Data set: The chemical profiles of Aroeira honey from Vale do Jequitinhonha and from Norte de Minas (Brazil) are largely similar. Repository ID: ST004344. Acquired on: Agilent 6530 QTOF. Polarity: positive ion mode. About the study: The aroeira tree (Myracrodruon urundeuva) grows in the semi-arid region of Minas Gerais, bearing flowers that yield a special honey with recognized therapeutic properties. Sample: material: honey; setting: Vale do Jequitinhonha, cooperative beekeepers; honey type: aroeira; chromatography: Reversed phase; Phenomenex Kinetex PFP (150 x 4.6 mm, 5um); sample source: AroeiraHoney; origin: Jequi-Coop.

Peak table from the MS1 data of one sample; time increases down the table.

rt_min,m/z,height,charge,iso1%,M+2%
2.36,376.162,1.0e3,-,-,-
2.36,134.893,1.0e3,-,-,-
2.36,413.267,3.5e3,-,-,-
2.36,251.034,2.5e3,-,-,-
2.36,229.118,2.2e3,-,-,-
2.36,152.072,1.8e3,-,-,-
2.36,113.964,1.7e3,-,-,-
2.36,169.009,1.7e3,-,-,-
2.36,329.172,1.1e3,-,-,-
2.36,255.270,1.0e3,-,-,-
2.37,348.131,2.6e3,-,-,-
2.37,249.043,1.9e3,-,-,-
2.37,111.055,1.9e3,-,-,-
2.37,254.996,1.6e3,-,-,-
2.37,445.088,1.6e3,-,-,-
2.37,180.975,1.2e3,-,-,-
2.38,262.128,3.6e3,-,-,-
2.38,244.119,3.6e3,-,-,-
2.38,437.057,3.2e3,-,-,-
2.38,279.040,2.9e3,-,-,-
2.38,272.966,2.9e3,-,-,-
2.38,316.993,2.8e3,-,-,-
2.38,190.106,2.6e3,-,-,-
2.38,497.056,2.6e3,-,-,-
2.38,394.170,2.2e3,1,27,-
2.38,170.082,1.9e3,-,-,-
2.38,144.981,1.8e3,-,-,-
2.38,202.070,1.5e3,-,-,-
2.38,189.015,1.4e3,-,-,-
2.38,368.154,1.4e3,-,-,-
2.38,488.198,1.3e3,-,-,-
2.38,398.167,1.3e3,-,-,-
2.38,236.993,1.1e3,-,-,-
2.38,239.016,1.0e3,-,-,-
2.38,436.143,1.0e3,-,-,-
2.38,452.118,1.0e3,-,-,-
2.39,307.061,3.7e3,-,-,-
2.39,174.077,3.3e3,-,-,-
2.39,278.123,3.1e3,-,-,-
2.39,241.082,3.0e3,-,-,-
2.39,220.081,2.9e3,-,-,-
2.39,126.949,2.6e3,-,-,-
2.39,260.113,2.6e3,-,-,-
2.39,332.968,2.5e3,-,-,-
2.39,124.991,2.4e3,-,-,-
2.39,471.183,2.2e3,-,-,-
2.39,453.031,2.1e3,-,-,-
2.39,110.012,2.0e3,-,-,-
2.39,274.090,2.0e3,-,-,-
2.39,412.180,1.9e3,-,-,-
2.39,218.103,1.8e3,-,-,-
2.39,156.072,1.8e3,-,-,-
2.39,396.185,1.7e3,-,-,-
2.39,470.187,1.5e3,-,-,-
2.39,277.051,1.4e3,-,-,-
2.39,216.124,1.3e3,-,-,-
2.39,350.142,1.2e3,-,-,-
2.39,114.996,1.1e3,-,-,-
2.39,458.187,1.1e3,-,-,-
2.39,156.959,1.0e3,-,-,-
2.40,102.055,4.3e3,-,-,-
2.40,414.161,4.2e3,-,-,-
2.40,216.979,4.0e3,-,-,-
2.40,161.028,3.7e3,-,-,-
2.40,263.070,3.6e3,-,-,-
2.40,229.030,3.5e3,-,-,-
2.40,397.074,2.7e3,-,-,-
2.40,199.034,2.5e3,-,-,-
2.40,480.183,2.4e3,-,-,-
2.40,198.969,2.4e3,-,-,-
2.40,405.050,2.0e3,-,-,-
2.40,140.987,1.9e3,-,-,-
2.40,396.151,1.8e3,-,-,-
2.40,126.968,1.7e3,-,-,-
2.40,241.029,1.6e3,-,-,-
2.40,172.975,1.5e3,-,-,-
2.40,202.108,1.5e3,-,-,-
2.40,410.166,1.4e3,-,-,-
2.40,172.061,1.3e3,-,-,-
2.40,185.030,1.3e3,-,-,-
2.40,272.116,1.2e3,-,-,-
2.40,137.017,1.0e3,-,-,-
2.40,264.145,9.9e2,-,-,-
2.41,449.002,2.9e3,-,-,-
2.41,245.051,2.4e3,-,-,-
2.41,183.052,2.0e3,-,-,-
2.41,495.020,1.9e3,-,-,-
2.41,265.087,1.8e3,-,-,-
2.41,433.020,1.8e3,-,-,-
2.41,126.022,1.8e3,-,-,-
2.41,147.076,1.6e3,-,-,-
2.41,349.071,1.4e3,-,-,-
2.41,316.101,1.2e3,-,-,-
2.41,307.016,1.2e3,-,-,-
2.41,363.169,1.2e3,-,-,-
2.41,112.040,1.1e3,-,-,-
2.41,233.063,1.1e3,-,-,-
2.42,452.126,4.3e3,-,-,-
2.42,337.022,4.0e3,-,-,-
2.42,363.604,3.9e3,-,-,-
